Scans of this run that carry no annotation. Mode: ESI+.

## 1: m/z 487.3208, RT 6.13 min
104.9645:6  186.9768:6  254.9663:6
466.2994:11  466.8006:8  487.3203:999

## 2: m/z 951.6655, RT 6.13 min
951.6654:999

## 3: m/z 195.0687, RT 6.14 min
70.0317:38  83.0292:53  97.0101:26
98.0299:44  109.0122:68  110.0439:251
111.0464:25  123.0170:204  138.0419:999
139.0459:53  149.0815:31  154.0542:38
195.0693:283

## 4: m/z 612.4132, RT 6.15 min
582.3806:8  610.7264:8  612.4125:999

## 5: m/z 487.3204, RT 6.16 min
104.9633:15  128.9293:6  172.9556:6
186.9738:14  214.9508:5  268.9879:5
466.2948:10  466.7971:9  487.3194:999

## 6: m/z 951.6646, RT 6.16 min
949.6459:19  951.6643:999

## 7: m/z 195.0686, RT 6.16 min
70.0309:32  82.0197:26  83.0296:110
97.0108:25  98.0325:72  110.0434:314
111.0276:38  123.0167:171  124.0872:32
137.0443:30  138.0416:999  139.0449:28
154.0536:63  195.0678:278

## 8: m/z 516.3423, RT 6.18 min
104.9633:6  123.0914:20  172.9585:8
228.9652:11  301.1997:30  302.2008:5
444.3773:9  487.3144:11  487.8279:7
495.3171:11  495.8136:12  513.5065:7
516.3417:999

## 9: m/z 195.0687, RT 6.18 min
69.0097:40  70.0316:38  83.0288:32
98.0305:68  109.0115:44  110.0432:208
123.0166:181  138.0416:999  139.0446:42
154.0523:26  195.0678:262

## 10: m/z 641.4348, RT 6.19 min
117.0646:6  175.1114:7  611.4044:6
611.9101:6  612.4134:53  612.9103:31
613.4131:8  641.4346:999

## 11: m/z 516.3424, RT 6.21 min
123.0908:5  301.2040:7  495.3208:16
495.8224:10  516.3419:999

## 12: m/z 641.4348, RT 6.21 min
611.4095:7  612.4123:8  641.4344:999

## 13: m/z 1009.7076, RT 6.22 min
1009.7073:999

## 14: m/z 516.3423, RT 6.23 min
495.3184:16  495.8182:10  516.3415:999

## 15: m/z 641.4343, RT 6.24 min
117.0652:6  611.4031:6  641.4344:999

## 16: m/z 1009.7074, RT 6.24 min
1009.7075:999

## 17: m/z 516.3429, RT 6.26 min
123.0921:5  495.3158:11  495.8205:10
516.3418:999

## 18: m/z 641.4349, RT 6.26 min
175.1123:6  641.4342:999

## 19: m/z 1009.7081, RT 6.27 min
1007.6882:6  1009.7079:999

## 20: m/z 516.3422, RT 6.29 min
184.8691:7  214.9483:6  228.9673:6
495.3173:20  495.8199:11  496.3193:5
516.3416:999

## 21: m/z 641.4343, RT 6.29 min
611.4093:6  641.4343:999

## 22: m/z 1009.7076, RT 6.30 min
1007.6898:11  1009.7070:999

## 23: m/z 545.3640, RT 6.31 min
104.9647:7  516.3411:14  516.8493:5
524.3392:11  524.8397:9  545.3638:999

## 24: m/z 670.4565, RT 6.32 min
117.0650:9  175.1113:6  184.8710:5
228.9670:6  519.2594:13  633.4138:9
640.4268:10  640.9207:6  641.4372:53
641.9349:31  642.4319:6  670.4557:999

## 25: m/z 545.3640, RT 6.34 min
524.3398:12  524.8414:8  545.3634:999

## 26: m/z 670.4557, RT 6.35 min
117.0639:6  519.2584:9  640.4241:6
641.4348:11  641.9391:6  670.4556:999

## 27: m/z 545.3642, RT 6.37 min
524.3392:15  524.8411:5  545.3632:999

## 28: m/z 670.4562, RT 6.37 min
519.2560:8  640.4223:7  670.4551:999

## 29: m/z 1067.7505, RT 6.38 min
1067.7482:999

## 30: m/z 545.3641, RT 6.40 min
524.3400:12  524.8426:10  545.3638:999

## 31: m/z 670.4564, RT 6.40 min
519.2592:6  640.4269:7  670.4559:999

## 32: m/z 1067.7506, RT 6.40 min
157.0981:6  1065.7300:8  1067.7501:999

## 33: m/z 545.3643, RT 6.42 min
524.3386:10  524.8413:11  545.3637:999

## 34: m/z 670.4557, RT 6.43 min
519.2569:7  640.4217:10  640.9233:7
670.4557:999

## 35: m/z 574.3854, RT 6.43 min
228.9660:6  519.2642:6  545.3645:86
545.8680:28  546.3653:9  553.3601:9
553.8646:12  571.3627:7  571.6971:12
572.3739:8  574.3855:999

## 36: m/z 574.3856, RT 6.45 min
157.0991:6  545.3640:29  545.8675:10
553.3607:21  553.8646:9  574.3851:999

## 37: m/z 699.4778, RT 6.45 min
117.0641:10  574.3752:6  662.4415:6
669.4456:9  669.9495:6  670.4536:60
670.9587:47  671.4647:14  699.4766:999

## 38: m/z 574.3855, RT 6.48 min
553.3635:9  553.8647:13  574.3853:999

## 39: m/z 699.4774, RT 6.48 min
670.4566:18  670.9618:7  699.4773:999

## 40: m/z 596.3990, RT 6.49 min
176.0451:7  214.9504:30  226.8596:6
228.9652:32  240.9504:9  310.3009:36
312.3141:9  327.3258:18  519.2570:23
574.3821:17  575.3806:7  575.8765:11
585.3813:13  596.3989:999

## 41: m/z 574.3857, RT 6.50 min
553.3620:13  553.8624:10  574.3856:999

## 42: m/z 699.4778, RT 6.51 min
698.4668:22  698.9693:17  699.4769:999

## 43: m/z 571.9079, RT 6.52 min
99.0511:65  157.0984:316  184.8676:65
214.9506:159  228.9662:70  295.1761:92
553.3619:999  553.8650:552  554.3661:138
554.8690:70  568.3831:80  568.8823:100
569.3130:69

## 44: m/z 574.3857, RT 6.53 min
553.3616:13  553.8625:9  574.3856:999

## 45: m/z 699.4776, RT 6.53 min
669.4458:7  699.4772:999

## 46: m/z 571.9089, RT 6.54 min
99.0509:80  104.9624:83  157.1002:331
184.8663:77  214.9494:148  215.1438:101
284.2769:75  329.2318:151  371.2353:92
553.3629:999  553.8636:500  554.3651:204
568.5630:76  569.3182:122

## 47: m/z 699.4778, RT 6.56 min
117.0643:8  669.9487:6  699.4769:999

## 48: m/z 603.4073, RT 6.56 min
329.2324:5  519.2591:36  520.2616:8
574.3849:118  574.8879:44  575.3959:15
582.3847:6  582.8859:8  600.7252:6
601.0619:14  601.3945:7  603.4066:999

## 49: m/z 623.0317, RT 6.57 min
331.9449:145  351.9499:111  393.9626:269
413.9702:158  415.9655:147  455.9831:173
475.9909:227  477.9852:422  540.0041:999
558.0139:325  619.4230:155  619.9213:221
620.4226:132  623.0315:742

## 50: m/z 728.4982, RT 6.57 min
117.0648:9  175.1120:11  574.3867:23
574.8882:10  685.4371:124  686.4398:60
687.4430:13  691.4691:13  698.4663:16
698.9639:16  699.4775:173  699.9781:96
700.4793:41  728.4991:999

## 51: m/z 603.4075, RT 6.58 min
519.2591:20  520.2608:6  574.3848:16
574.8874:12  582.3841:13  582.8840:5
583.3858:6  600.7266:12  601.0604:14
601.3958:6  603.4070:999

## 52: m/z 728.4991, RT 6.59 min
175.1115:6  574.3890:10  603.9161:6
685.4362:92  686.4392:45  687.4413:12
698.4776:17  698.9745:12  699.4773:64
699.9774:58  700.4807:19  728.4977:999

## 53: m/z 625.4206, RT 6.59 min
393.9636:18  413.9691:12  415.9657:12
455.9861:17  475.9894:17  477.9850:33
540.0045:91  541.0078:14  558.0132:26
622.0287:999  623.0313:241  625.4197:300

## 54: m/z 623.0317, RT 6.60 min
331.9436:134  393.9639:223  413.9710:172
415.9669:147  455.9817:208  475.9904:256
477.9846:418  540.0040:999  558.0131:318
619.4198:128  619.9235:218  620.4133:150
620.9116:94  623.0316:719

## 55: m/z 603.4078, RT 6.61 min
519.2592:11  582.3828:13  582.8870:7
603.4072:999

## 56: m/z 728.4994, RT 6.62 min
117.0651:6  175.1111:6  603.4080:9
685.4368:52  686.4415:24  698.4687:11
698.9709:7  699.4794:15  699.9866:10
728.4980:999

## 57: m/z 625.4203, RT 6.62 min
393.9658:17  415.9667:14  455.9831:14
475.9887:20  477.9862:33  540.0034:103
541.0043:13  558.0134:25  622.0281:999
623.0314:254  625.4192:241

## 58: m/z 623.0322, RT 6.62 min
331.9437:155  351.9534:107  393.9644:240
413.9709:188  415.9674:146  455.9823:182
475.9910:190  477.9846:345  540.0035:999
558.0138:288  619.9240:103  620.4116:230
620.9116:154  623.0322:853

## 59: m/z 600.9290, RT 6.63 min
157.0995:208  371.2303:47  487.3203:79
519.2585:279  520.2574:106  582.3836:473
582.8889:287  583.3860:117  597.4064:136
597.9089:135  598.3994:999  598.8992:614
599.3994:268

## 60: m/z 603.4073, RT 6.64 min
519.2569:7  582.3831:13  582.8884:9
603.4070:999

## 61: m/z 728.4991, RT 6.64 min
117.0647:6  175.1115:6  603.4082:7
685.4382:39  686.4396:21  698.4723:8
728.4985:999

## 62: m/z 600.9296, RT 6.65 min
157.0993:210  215.1461:55  519.2571:337
520.2637:98  582.3872:558  582.8858:316
583.3888:155  597.4077:166  597.9166:124
598.3947:999  598.8978:560  599.4018:234

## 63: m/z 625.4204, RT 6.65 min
331.9446:11  393.9630:14  413.9709:11
455.9809:16  475.9864:13  477.9857:40
540.0032:103  541.0095:18  558.0143:29
622.0283:999  623.0307:247  625.4211:128

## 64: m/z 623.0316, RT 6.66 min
289.9293:75  331.9443:136  351.9504:77
393.9630:242  413.9700:148  415.9645:157
455.9833:214  475.9900:237  477.9847:399
540.0038:999  541.0055:100  558.0165:308
620.4106:119  623.0313:707

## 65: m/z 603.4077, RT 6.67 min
157.0993:5  519.2592:7  582.3836:10
582.8845:9  603.4067:999

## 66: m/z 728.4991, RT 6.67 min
117.0627:6  175.1120:9  685.4367:32
686.4406:15  698.4651:9  698.9689:5
699.4739:6  728.4987:999

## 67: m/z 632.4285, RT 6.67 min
157.0988:10  214.9514:6  598.4030:5
603.4075:285  603.9084:139  604.4122:42
604.9128:6  611.4037:8  611.9088:6
629.4043:8  629.7475:11  630.0780:5
630.4180:5  632.4286:999

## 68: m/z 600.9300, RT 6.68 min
99.0524:121  157.0996:245  215.1475:105
429.2807:95  519.2564:476  520.2623:169
521.2693:91  582.3850:737  582.8858:671
583.3893:266  597.4065:93  598.3977:999
598.8992:744  599.4022:139

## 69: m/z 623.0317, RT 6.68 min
331.9439:124  351.9525:142  393.9635:213
413.9709:137  415.9669:132  455.9826:180
457.9821:71  475.9905:212  477.9865:487
540.0034:999  541.0032:74  558.0146:328
620.4077:168  623.0331:717

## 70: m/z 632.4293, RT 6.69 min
157.1011:7  603.4061:97  603.9089:54
604.4095:17  611.4016:7  611.9070:7
612.4117:6  629.4011:12  629.7393:8
632.4280:999

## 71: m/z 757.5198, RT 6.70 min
603.4109:11  686.4525:11  720.4781:11
720.9855:10  727.4903:25  727.9965:25
728.4986:276  729.0039:178  729.5002:77
729.9998:14  738.7672:20  739.0122:19
753.7651:18  757.5197:999

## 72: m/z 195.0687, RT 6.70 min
83.0297:100  98.0293:44  109.0117:59
110.0437:261  111.0334:26  123.0159:152
138.0416:999  139.0452:43  154.0501:68
195.0673:220

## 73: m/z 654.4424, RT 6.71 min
104.9641:8  157.0994:9  184.8695:10
214.9483:9  228.9666:14  413.2638:9
519.2583:25  520.2544:8  629.4061:7
629.7454:7  634.7489:8  635.0742:8
651.4108:14  654.4418:999

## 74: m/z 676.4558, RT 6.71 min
228.9663:23  603.4075:168  603.9100:109
604.4022:29  632.4280:410  632.9286:356
633.4333:142  633.9319:41  673.4382:121
673.7737:162  674.1082:46  674.4399:35
674.7861:25  676.4549:999

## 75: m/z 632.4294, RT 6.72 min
157.0987:7  603.4067:16  603.9071:8
611.4067:5  611.9030:6  629.4037:6
629.7400:9  630.0779:5  632.4288:999

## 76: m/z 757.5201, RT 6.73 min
632.4289:10  632.9280:8  727.4866:17
727.9875:9  728.4977:59  729.0018:52
729.5056:14  738.5049:8  738.7564:17
739.0071:15  739.5004:7  753.5165:8
753.7733:15  757.5203:999

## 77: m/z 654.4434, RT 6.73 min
184.8680:9  214.9490:12  228.9673:11
495.3038:8  519.2554:39  630.0771:8
632.4332:8  633.4154:9  634.7551:6
635.0938:6  643.4268:15  643.9248:6
651.7386:10  654.4421:999

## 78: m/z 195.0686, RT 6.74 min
69.0112:39  70.0313:41  83.0278:34
98.0300:30  110.0435:172  111.0279:31
123.0177:50  137.0459:35  138.0410:999
154.0504:43  195.0686:310

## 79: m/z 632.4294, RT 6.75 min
157.0993:7  611.4031:8  611.9045:7
629.4085:7  629.7379:7  632.4290:999

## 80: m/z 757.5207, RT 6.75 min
117.0630:9  175.1136:6  632.4225:6
727.4891:10  727.9967:6  728.4984:17
729.0013:8  738.5083:7  738.7591:10
739.0073:9  739.2599:5  753.7687:10
754.0210:7  757.5211:999

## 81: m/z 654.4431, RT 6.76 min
157.0980:11  184.8707:10  214.9507:13
230.9185:9  295.1352:10  519.2539:39
520.2582:16  629.7419:19  630.0732:15
634.4321:9  643.4252:41  643.9244:20
651.7480:10  654.4415:999

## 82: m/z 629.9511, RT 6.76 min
99.0510:134  157.1005:392  195.0680:237
215.1501:121  371.2300:129  600.3932:108
611.4054:999  611.9049:522  612.4097:204
626.4240:482  626.9297:495  627.4346:170

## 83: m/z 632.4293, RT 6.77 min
611.4064:7  611.9036:5  629.4072:6
629.7419:7  632.4287:999

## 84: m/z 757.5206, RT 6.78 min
175.1135:6  632.4249:6  727.4897:12
727.9902:5  728.5046:7  738.5053:8
738.7551:11  739.0081:9  739.2548:8
753.7718:9  754.0192:12  757.5194:999

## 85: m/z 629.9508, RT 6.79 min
157.0997:509  610.0660:148  611.4040:999
611.9088:503  612.4029:215  626.4253:405
626.9299:286  627.4276:117

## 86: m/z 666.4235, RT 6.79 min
214.9494:21  495.2643:19  519.2576:23
551.3251:17  632.4275:999  632.9299:794
633.4330:370  633.9331:119  634.4315:24
662.4524:29  662.9550:109  663.4472:63
663.7697:27  664.1052:18

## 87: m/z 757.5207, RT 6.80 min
632.4306:6  632.9310:6  727.4920:7
727.9912:5  738.5080:8  738.7576:16
739.0115:10  739.2585:11  739.5091:6
753.5143:5  753.7696:10  754.0212:10
757.5197:999

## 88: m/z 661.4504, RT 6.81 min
157.1003:12  632.4286:188  632.9299:107
633.4354:32  640.4249:6  640.9299:6
658.7643:7  659.0975:19  659.4337:15
659.7745:5  661.4506:999

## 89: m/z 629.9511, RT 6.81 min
157.0985:598  195.0708:176  214.9505:180
429.2723:169  469.3111:197  610.4020:161
611.4063:919  611.9037:999  612.4110:279
612.9076:260  626.9333:275  628.3832:168

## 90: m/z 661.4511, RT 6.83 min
632.4304:74  632.9305:30  633.4351:8
640.4233:6  658.7689:6  659.1008:5
661.4506:999

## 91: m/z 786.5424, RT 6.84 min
661.4438:11  726.8131:11  727.1528:16
727.4780:13  749.5010:12  756.5162:30
757.0119:25  757.5229:214  758.0222:162
758.5245:59  759.0219:23  767.7733:13
782.8206:15  786.5417:999

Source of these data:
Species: Paenibacillus
MS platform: impact HD
Sample: treatment: no additive; medium: Nutrient Broth; time: 48 h; material: bacterial culture extract
Project: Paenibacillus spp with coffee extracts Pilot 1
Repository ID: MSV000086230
